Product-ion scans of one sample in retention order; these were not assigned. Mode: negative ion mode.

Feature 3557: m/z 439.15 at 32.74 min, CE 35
mz 339.10 intens 100 | mz 247.02 intens 68 | mz 165.11 intens 52 | mz 265.18 intens 21 | mz 191.07 intens 9 | mz 395.03 intens 9 | mz 180.10 intens 8 | mz 239.17 intens 4 | mz 347.12 intens 3

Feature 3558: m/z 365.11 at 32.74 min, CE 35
mz 265.05 intens 100 | mz 165.12 intens 12 | mz 191.03 intens 6

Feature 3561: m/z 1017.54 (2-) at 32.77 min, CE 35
mz 987.37 intens 100 | mz 995.90 intens 26 | mz 999.95 intens 24 | mz 986.65 intens 22 | mz 977.95 intens 21 | mz 994.48 intens 19 | mz 1000.55 intens 18 | mz 993.47 intens 18 | mz 781.53 intens 16 | mz 782.54 intens 8 | mz 1009.01 intens 8 | mz 996.62 intens 6 | mz 1023.74 intens 5 | mz 960.55 intens 5 | mz 878.46 intens 4 | mz 965.03 intens 4 | mz 949.52 intens 3 | mz 1024.68 intens 3 | mz 783.56 intens 3 | mz 978.73 intens 3 | mz 932.61 intens 3

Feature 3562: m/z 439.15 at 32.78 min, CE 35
mz 339.03 intens 100 | mz 247.07 intens 86 | mz 165.08 intens 67 | mz 265.12 intens 27 | mz 180.15 intens 17 | mz 191.08 intens 12 | mz 395.28 intens 8 | mz 347.12 intens 6 | mz 377.51 intens 3 | mz 421.07 intens 3

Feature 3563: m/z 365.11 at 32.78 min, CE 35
mz 264.99 intens 100 | mz 165.01 intens 13 | mz 191.04 intens 7 | mz 172.99 intens 3

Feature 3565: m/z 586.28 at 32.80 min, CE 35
mz 471.39 intens 100 | mz 470.34 intens 34 | mz 569.38 intens 11 | mz 542.11 intens 9 | mz 452.44 intens 8 | mz 454.42 intens 6 | mz 568.22 intens 5 | mz 576.41 intens 4 | mz 524.23 intens 4

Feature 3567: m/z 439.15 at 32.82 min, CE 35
mz 247.07 intens 100 | mz 339.03 intens 93 | mz 165.07 intens 91 | mz 265.01 intens 43 | mz 180.04 intens 16 | mz 395.36 intens 11 | mz 347.32 intens 10 | mz 191.06 intens 8 | mz 420.96 intens 6 | mz 365.09 intens 4 | mz 403.15 intens 4 | mz 308.32 intens 3 | mz 239.16 intens 3

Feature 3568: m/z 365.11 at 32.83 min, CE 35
mz 265.08 intens 100 | mz 190.99 intens 11 | mz 173.01 intens 6 | mz 165.04 intens 5

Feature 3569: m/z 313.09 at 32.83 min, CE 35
mz 160.95 intens 100 | mz 269.07 intens 92 | mz 213.06 intens 18 | mz 100.88 intens 16 | mz 295.08 intens 13 | mz 113.04 intens 10 | mz 294.19 intens 7 | mz 142.91 intens 5 | mz 96.87 intens 5 | mz 151.21 intens 4 | mz 138.98 intens 4 | mz 267.10 intens 3 | mz 158.81 intens 3

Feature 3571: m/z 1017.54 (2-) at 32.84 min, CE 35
mz 987.61 intens 100 | mz 996.53 intens 27 | mz 1000.41 intens 23 | mz 994.39 intens 19 | mz 978.42 intens 17 | mz 1001.04 intens 16 | mz 979.08 intens 12 | mz 1009.54 intens 12 | mz 993.43 intens 10 | mz 988.69 intens 8 | mz 782.57 intens 8 | mz 995.44 intens 8 | mz 781.48 intens 6 | mz 956.48 intens 6 | mz 965.73 intens 5 | mz 961.27 intens 5 | mz 964.93 intens 5 | mz 908.19 intens 5 | mz 932.41 intens 4 | mz 783.68 intens 4 | mz 997.21 intens 4 | mz 957.10 intens 4 | mz 1025.70 intens 4 | mz 950.59 intens 3

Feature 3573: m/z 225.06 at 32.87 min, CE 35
mz 178.95 intens 100 | mz 206.97 intens 16 | mz 163.10 intens 14 | mz 181.03 intens 4

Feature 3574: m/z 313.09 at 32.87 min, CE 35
mz 161.08 intens 100 | mz 269.08 intens 86 | mz 213.16 intens 35 | mz 295.31 intens 18 | mz 100.86 intens 12 | mz 113.00 intens 12 | mz 294.60 intens 11 | mz 158.97 intens 10 | mz 143.02 intens 4

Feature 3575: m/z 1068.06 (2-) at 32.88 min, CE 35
mz 1037.32 intens 100 | mz 1046.03 intens 82 | mz 1008.84 intens 31 | mz 1015.20 intens 23 | mz 1052.61 intens 22 | mz 1050.57 intens 13 | mz 977.54 intens 11 | mz 1017.64 intens 11 | mz 989.14 intens 10 | mz 993.20 intens 10 | mz 1028.70 intens 6 | mz 781.66 intens 6 | mz 879.93 intens 6 | mz 1023.58 intens 6 | mz 1121.44 intens 5 | mz 1049.39 intens 5 | mz 1053.49 intens 4 | mz 1022.86 intens 4 | mz 964.29 intens 4 | mz 986.73 intens 4 | mz 1006.45 intens 4 | mz 1035.57 intens 4 | mz 1044.10 intens 4 | mz 1038.48 intens 4 | mz 703.06 intens 4 | mz 995.42 intens 4 | mz 1999.91 intens 4 | mz 1046.69 intens 4 | mz 885.25 intens 4 | mz 790.55 intens 4 | mz 819.08 intens 4 | mz 970.73 intens 4 | mz 1024.71 intens 4 | mz 840.51 intens 3 | mz 953.79 intens 3 | mz 766.37 intens 3

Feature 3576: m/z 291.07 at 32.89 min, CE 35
mz 190.99 intens 100 | mz 98.87 intens 4

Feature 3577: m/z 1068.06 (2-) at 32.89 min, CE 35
mz 1037.31 intens 100 | mz 1046.34 intens 70 | mz 1008.82 intens 37 | mz 1015.33 intens 30 | mz 1050.52 intens 27 | mz 1017.99 intens 14 | mz 1028.59 intens 13 | mz 1053.11 intens 12 | mz 1023.78 intens 12 | mz 986.69 intens 11 | mz 1024.53 intens 10 | mz 1037.98 intens 8 | mz 862.85 intens 8 | mz 1031.14 intens 8 | mz 999.54 intens 5 | mz 879.28 intens 5 | mz 1094.49 intens 5 | mz 1006.27 intens 5 | mz 1022.27 intens 5 | mz 781.50 intens 4 | mz 1044.26 intens 4 | mz 1007.33 intens 4 | mz 977.67 intens 4 | mz 956.39 intens 4 | mz 1053.81 intens 3 | mz 1112.70 intens 3 | mz 1029.35 intens 3

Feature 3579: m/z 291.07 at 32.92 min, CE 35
mz 190.97 intens 100 | mz 98.89 intens 6 | mz 272.98 intens 4

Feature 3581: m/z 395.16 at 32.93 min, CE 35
mz 293.14 intens 100 | mz 251.14 intens 56 | mz 124.91 intens 53 | mz 233.08 intens 28 | mz 333.04 intens 26 | mz 377.00 intens 23 | mz 351.18 intens 18 | mz 305.13 intens 14 | mz 299.06 intens 12 | mz 142.95 intens 9 | mz 258.95 intens 9 | mz 341.04 intens 9 | mz 377.79 intens 7 | mz 178.99 intens 7 | mz 321.06 intens 5 | mz 348.97 intens 4 | mz 332.39 intens 4 | mz 323.04 intens 3 | mz 367.07 intens 3 | mz 339.18 intens 3 | mz 245.30 intens 3

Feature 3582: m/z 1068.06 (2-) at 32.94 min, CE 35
mz 1037.25 intens 100 | mz 1046.29 intens 89 | mz 1008.64 intens 38 | mz 1050.53 intens 18 | mz 1017.77 intens 17 | mz 1016.10 intens 15 | mz 1015.16 intens 14 | mz 1024.15 intens 11 | mz 1038.13 intens 11 | mz 1000.23 intens 10 | mz 1029.17 intens 10 | mz 977.67 intens 9 | mz 995.73 intens 9 | mz 1028.57 intens 8 | mz 1023.26 intens 8 | mz 1053.20 intens 6 | mz 1047.22 intens 6 | mz 862.44 intens 5 | mz 888.52 intens 5 | mz 987.09 intens 5 | mz 1009.34 intens 5 | mz 955.70 intens 5 | mz 1917.26 intens 4 | mz 1031.12 intens 4 | mz 604.38 intens 4 | mz 1094.53 intens 4 | mz 805.44 intens 4 | mz 1051.26 intens 4 | mz 1165.05 intens 4 | mz 396.37 intens 4 | mz 993.56 intens 4 | mz 1120.66 intens 4 | mz 586.46 intens 3 | mz 768.25 intens 3

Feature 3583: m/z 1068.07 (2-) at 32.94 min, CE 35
mz 1046.21 intens 100 | mz 1037.14 intens 82 | mz 1017.56 intens 44 | mz 1978.89 intens 38 | mz 1015.07 intens 33 | mz 1052.61 intens 28 | mz 1008.58 intens 21 | mz 1024.24 intens 19 | mz 1049.88 intens 18 | mz 1028.79 intens 16 | mz 986.54 intens 13 | mz 1023.24 intens 11 | mz 1050.68 intens 9 | mz 999.92 intens 9 | mz 1006.31 intens 9 | mz 1044.03 intens 8 | mz 746.24 intens 8 | mz 646.54 intens 7 | mz 955.75 intens 5 | mz 1027.86 intens 5 | mz 1989.24 intens 5 | mz 1999.22 intens 5 | mz 1164.80 intens 4 | mz 1986.98 intens 4 | mz 1248.90 intens 4 | mz 1094.63 intens 4 | mz 703.90 intens 4 | mz 963.89 intens 3 | mz 1983.19 intens 3 | mz 1031.78 intens 3 | mz 1038.03 intens 3 | mz 990.51 intens 3

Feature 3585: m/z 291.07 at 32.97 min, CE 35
mz 190.94 intens 100 | mz 98.90 intens 5

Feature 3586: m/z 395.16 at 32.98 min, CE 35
mz 293.18 intens 100 | mz 251.09 intens 38 | mz 233.14 intens 21 | mz 125.03 intens 20 | mz 359.17 intens 19 | mz 348.93 intens 18 | mz 377.15 intens 17 | mz 377.81 intens 14 | mz 333.10 intens 13 | mz 351.23 intens 12 | mz 308.09 intens 11 | mz 374.11 intens 7 | mz 142.97 intens 5 | mz 215.12 intens 4 | mz 363.97 intens 4 | mz 277.21 intens 3 | mz 269.13 intens 3 | mz 307.07 intens 3 | mz 323.14 intens 3

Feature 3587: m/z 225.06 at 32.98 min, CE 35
mz 179.02 intens 100 | mz 207.00 intens 21 | mz 163.12 intens 10

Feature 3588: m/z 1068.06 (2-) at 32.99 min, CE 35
mz 1037.32 intens 100 | mz 1046.32 intens 51 | mz 1008.75 intens 49 | mz 1014.99 intens 27 | mz 1050.49 intens 22 | mz 986.36 intens 18 | mz 1024.48 intens 15 | mz 1015.80 intens 14 | mz 999.66 intens 12 | mz 1018.17 intens 11 | mz 1023.50 intens 11 | mz 987.09 intens 9 | mz 1051.14 intens 9 | mz 781.45 intens 7 | mz 952.04 intens 6 | mz 1053.16 intens 6 | mz 955.75 intens 5 | mz 693.47 intens 5 | mz 1038.17 intens 5 | mz 977.95 intens 5 | mz 1028.57 intens 5 | mz 897.14 intens 5 | mz 1094.65 intens 5 | mz 1057.92 intens 4 | mz 853.97 intens 4 | mz 1029.50 intens 3 | mz 1047.29 intens 3 | mz 949.35 intens 3 | mz 1041.68 intens 3

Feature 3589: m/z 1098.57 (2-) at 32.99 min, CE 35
mz 1017.76 intens 100 | mz 1053.77 intens 57 | mz 1008.46 intens 40 | mz 1009.10 intens 30 | mz 1045.09 intens 28 | mz 1044.41 intens 17 | mz 986.90 intens 8 | mz 996.23 intens 8 | mz 1080.60 intens 7 | mz 995.55 intens 6 | mz 1038.57 intens 6 | mz 1029.47 intens 4 | mz 1992.17 intens 3 | mz 1081.64 intens 3

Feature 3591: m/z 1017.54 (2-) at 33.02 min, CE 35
mz 987.14 intens 100 | mz 986.52 intens 99 | mz 977.77 intens 44 | mz 995.75 intens 43 | mz 993.48 intens 43 | mz 999.56 intens 41 | mz 1000.32 intens 35 | mz 781.51 intens 27 | mz 955.72 intens 20 | mz 964.73 intens 20 | mz 994.55 intens 17 | mz 949.46 intens 13 | mz 1023.53 intens 13 | mz 950.48 intens 7 | mz 975.50 intens 7 | mz 790.33 intens 7 | mz 878.53 intens 6 | mz 782.59 intens 6 | mz 913.48 intens 6 | mz 1008.57 intens 6 | mz 916.37 intens 5 | mz 938.21 intens 4 | mz 834.45 intens 4 | mz 960.82 intens 4 | mz 898.86 intens 4 | mz 929.45 intens 4 | mz 976.54 intens 4 | mz 978.68 intens 4 | mz 931.49 intens 4 | mz 666.59 intens 4 | mz 1024.46 intens 4 | mz 960.04 intens 4 | mz 973.88 intens 3 | mz 1120.25 intens 3

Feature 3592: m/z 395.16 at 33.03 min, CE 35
mz 293.02 intens 100 | mz 233.18 intens 33 | mz 351.01 intens 27 | mz 251.24 intens 26 | mz 124.99 intens 25 | mz 333.19 intens 14 | mz 377.27 intens 14 | mz 305.13 intens 12 | mz 143.05 intens 9 | mz 323.31 intens 8 | mz 295.12 intens 7 | mz 269.16 intens 7 | mz 365.36 intens 6 | mz 359.26 intens 6 | mz 349.06 intens 5 | mz 331.06 intens 4 | mz 280.17 intens 4 | mz 335.15 intens 4 | mz 310.66 intens 3 | mz 289.17 intens 3

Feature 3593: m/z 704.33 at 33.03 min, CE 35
mz 686.39 intens 100 | mz 517.40 intens 32 | mz 615.27 intens 5 | mz 616.96 intens 3 | mz 668.22 intens 3 | mz 680.82 intens 3

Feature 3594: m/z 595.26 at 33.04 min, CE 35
mz 549.19 intens 100 | mz 578.35 intens 61 | mz 553.29 intens 16 | mz 302.24 intens 16 | mz 577.20 intens 12 | mz 523.40 intens 10 | mz 551.35 intens 6 | mz 430.28 intens 5 | mz 585.42 intens 5 | mz 260.30 intens 4 | mz 285.23 intens 4 | mz 223.20 intens 3 | mz 386.49 intens 3 | mz 468.08 intens 3

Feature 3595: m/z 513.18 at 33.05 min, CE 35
mz 321.09 intens 100 | mz 165.05 intens 93 | mz 265.14 intens 31 | mz 413.45 intens 24 | mz 494.51 intens 21 | mz 469.37 intens 18 | mz 495.44 intens 16 | mz 476.93 intens 13 | mz 412.71 intens 13 | mz 313.28 intens 13 | mz 466.93 intens 12 | mz 293.30 intens 12 | mz 214.21 intens 11 | mz 221.04 intens 9 | mz 350.94 intens 8 | mz 468.49 intens 8 | mz 357.08 intens 7 | mz 314.22 intens 7 | mz 316.47 intens 7 | mz 352.16 intens 7 | mz 415.03 intens 7 | mz 465.01 intens 6 | mz 474.97 intens 5 | mz 308.99 intens 4 | mz 482.99 intens 4 | mz 390.77 intens 4 | mz 339.17 intens 3 | mz 347.04 intens 3

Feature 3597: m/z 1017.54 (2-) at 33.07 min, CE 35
mz 986.83 intens 100 | mz 995.79 intens 24 | mz 999.81 intens 23 | mz 993.44 intens 22 | mz 977.76 intens 17 | mz 781.55 intens 16 | mz 994.46 intens 11 | mz 964.86 intens 10 | mz 1000.64 intens 9 | mz 955.76 intens 9 | mz 949.48 intens 7 | mz 1008.58 intens 6 | mz 987.65 intens 5 | mz 782.64 intens 5 | mz 931.56 intens 4 | mz 960.17 intens 4 | mz 1976.13 intens 4 | mz 950.53 intens 4 | mz 975.46 intens 3 | mz 878.35 intens 3

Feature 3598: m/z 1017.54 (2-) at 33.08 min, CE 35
mz 986.55 intens 100 | mz 993.44 intens 39 | mz 999.63 intens 38 | mz 977.66 intens 33 | mz 995.77 intens 31 | mz 1989.20 intens 29 | mz 987.25 intens 25 | mz 781.57 intens 19 | mz 1023.65 intens 12 | mz 955.75 intens 11 | mz 949.50 intens 10 | mz 960.11 intens 8 | mz 964.50 intens 8 | mz 938.05 intens 7 | mz 994.74 intens 7 | mz 931.41 intens 7 | mz 973.56 intens 5 | mz 975.34 intens 5 | mz 965.17 intens 5 | mz 1902.93 intens 5 | mz 1000.63 intens 4 | mz 790.34 intens 4 | mz 978.54 intens 4 | mz 666.38 intens 4 | mz 1008.63 intens 3 | mz 1120.40 intens 3 | mz 950.68 intens 3

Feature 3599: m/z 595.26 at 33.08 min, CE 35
mz 549.40 intens 100 | mz 578.32 intens 71 | mz 302.29 intens 18 | mz 577.39 intens 16 | mz 260.03 intens 9 | mz 430.39 intens 8 | mz 285.07 intens 8 | mz 579.29 intens 7 | mz 413.37 intens 6 | mz 386.27 intens 6 | mz 540.95 intens 5 | mz 586.46 intens 5 | mz 576.42 intens 4 | mz 558.57 intens 4 | mz 551.13 intens 3 | mz 553.10 intens 3

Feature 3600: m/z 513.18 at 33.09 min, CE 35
mz 165.11 intens 100 | mz 321.00 intens 67 | mz 413.12 intens 30 | mz 477.29 intens 29 | mz 265.18 intens 28 | mz 467.31 intens 26 | mz 377.00 intens 16 | mz 439.17 intens 15 | mz 495.33 intens 13 | mz 442.88 intens 12 | mz 339.29 intens 12 | mz 417.35 intens 10 | mz 469.36 intens 9 | mz 429.37 intens 7 | mz 449.61 intens 7 | mz 483.39 intens 6 | mz 468.23 intens 6 | mz 475.17 intens 6 | mz 333.32 intens 6 | mz 261.02 intens 5 | mz 504.97 intens 4 | mz 441.26 intens 4 | mz 222.73 intens 4 | mz 393.19 intens 4 | mz 382.13 intens 4 | mz 445.17 intens 3

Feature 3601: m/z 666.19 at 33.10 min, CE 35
mz 647.95 intens 100 | mz 622.25 intens 43 | mz 426.15 intens 37 | mz 620.01 intens 37 | mz 485.18 intens 32 | mz 588.31 intens 32 | mz 528.09 intens 31 | mz 629.85 intens 31 | mz 407.32 intens 25 | mz 620.88 intens 25 | mz 656.81 intens 25 | mz 340.11 intens 24 | mz 383.25 intens 24 | mz 461.18 intens 24 | mz 221.02 intens 22 | mz 644.65 intens 20 | mz 486.34 intens 18 | mz 406.22 intens 18 | mz 605.11 intens 17 | mz 642.94 intens 16 | mz 600.33 intens 16 | mz 648.84 intens 15 | mz 575.47 intens 13 | mz 449.32 intens 12 | mz 504.48 intens 12 | mz 650.56 intens 9 | mz 549.19 intens 8 | mz 514.41 intens 7 | mz 606.52 intens 7 | mz 274.23 intens 7 | mz 643.81 intens 6 | mz 629.17 intens 5 | mz 448.18 intens 5 | mz 425.20 intens 5 | mz 336.13 intens 4 | mz 341.01 intens 3

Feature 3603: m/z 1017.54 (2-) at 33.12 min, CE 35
mz 986.82 intens 100 | mz 999.78 intens 31 | mz 993.44 intens 26 | mz 977.84 intens 26 | mz 996.15 intens 14 | mz 781.48 intens 13 | mz 995.52 intens 9 | mz 994.58 intens 7 | mz 949.41 intens 7 | mz 1023.65 intens 6 | mz 1000.55 intens 6 | mz 1008.58 intens 4 | mz 782.50 intens 4 | mz 938.19 intens 4 | mz 964.46 intens 4 | mz 975.50 intens 4 | mz 878.52 intens 4 | mz 1024.66 intens 3 | mz 956.24 intens 3

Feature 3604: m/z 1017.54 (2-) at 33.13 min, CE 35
mz 986.65 intens 100 | mz 999.62 intens 29 | mz 993.38 intens 23 | mz 977.80 intens 22 | mz 995.58 intens 21 | mz 781.45 intens 10 | mz 964.46 intens 9 | mz 938.08 intens 8 | mz 1023.40 intens 7 | mz 931.43 intens 7 | mz 878.64 intens 5 | mz 949.53 intens 4 | mz 1000.75 intens 3

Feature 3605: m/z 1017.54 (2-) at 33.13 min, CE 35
mz 987.17 intens 100 | mz 1000.24 intens 38 | mz 995.88 intens 26 | mz 978.04 intens 20 | mz 994.43 intens 15 | mz 993.50 intens 12 | mz 996.65 intens 11 | mz 781.59 intens 11 | mz 965.24 intens 9 | mz 1024.56 intens 8 | mz 956.31 intens 8 | mz 960.72 intens 7 | mz 782.47 intens 6 | mz 988.11 intens 6 | mz 949.45 intens 5 | mz 978.74 intens 5 | mz 932.46 intens 4 | mz 950.53 intens 4 | mz 1009.18 intens 4

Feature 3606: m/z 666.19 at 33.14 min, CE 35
mz 575.79 intens 100 | mz 648.12 intens 94 | mz 407.20 intens 84 | mz 485.02 intens 67 | mz 383.16 intens 49 | mz 605.55 intens 46 | mz 535.54 intens 45 | mz 543.43 intens 43 | mz 542.06 intens 42 | mz 604.48 intens 32 | mz 430.30 intens 31 | mz 486.14 intens 28 | mz 518.22 intens 27 | mz 622.51 intens 24 | mz 462.14 intens 22 | mz 519.84 intens 21 | mz 612.32 intens 21 | mz 301.36 intens 21 | mz 629.76 intens 20 | mz 548.32 intens 19 | mz 356.27 intens 19 | mz 536.33 intens 19 | mz 322.91 intens 18 | mz 569.66 intens 18 | mz 579.32 intens 17 | mz 220.95 intens 16 | mz 190.85 intens 16 | mz 656.97 intens 15 | mz 504.51 intens 15 | mz 324.32 intens 15 | mz 578.29 intens 13 | mz 413.42 intens 13 | mz 346.63 intens 12 | mz 595.30 intens 10 | mz 305.52 intens 9 | mz 635.79 intens 9

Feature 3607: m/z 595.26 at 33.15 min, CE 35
mz 578.44 intens 100 | mz 549.33 intens 79 | mz 302.25 intens 33 | mz 260.07 intens 26 | mz 577.43 intens 10 | mz 551.38 intens 9 | mz 536.34 intens 7 | mz 339.38 intens 5 | mz 292.18 intens 5 | mz 553.62 intens 5 | mz 559.37 intens 5 | mz 576.69 intens 4 | mz 430.64 intens 4 | mz 585.78 intens 3

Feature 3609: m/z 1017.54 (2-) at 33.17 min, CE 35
mz 1994.92 intens 100 | mz 986.51 intens 24 | mz 999.71 intens 10 | mz 987.14 intens 6 | mz 993.63 intens 6 | mz 995.53 intens 6 | mz 781.50 intens 5 | mz 977.39 intens 5

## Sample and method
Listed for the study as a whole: food metagenome, blank sample
Instrument: LTQ-FT (Thermo Fisher Scientific)
Sample: organism: food metagenome; food: Bread
Data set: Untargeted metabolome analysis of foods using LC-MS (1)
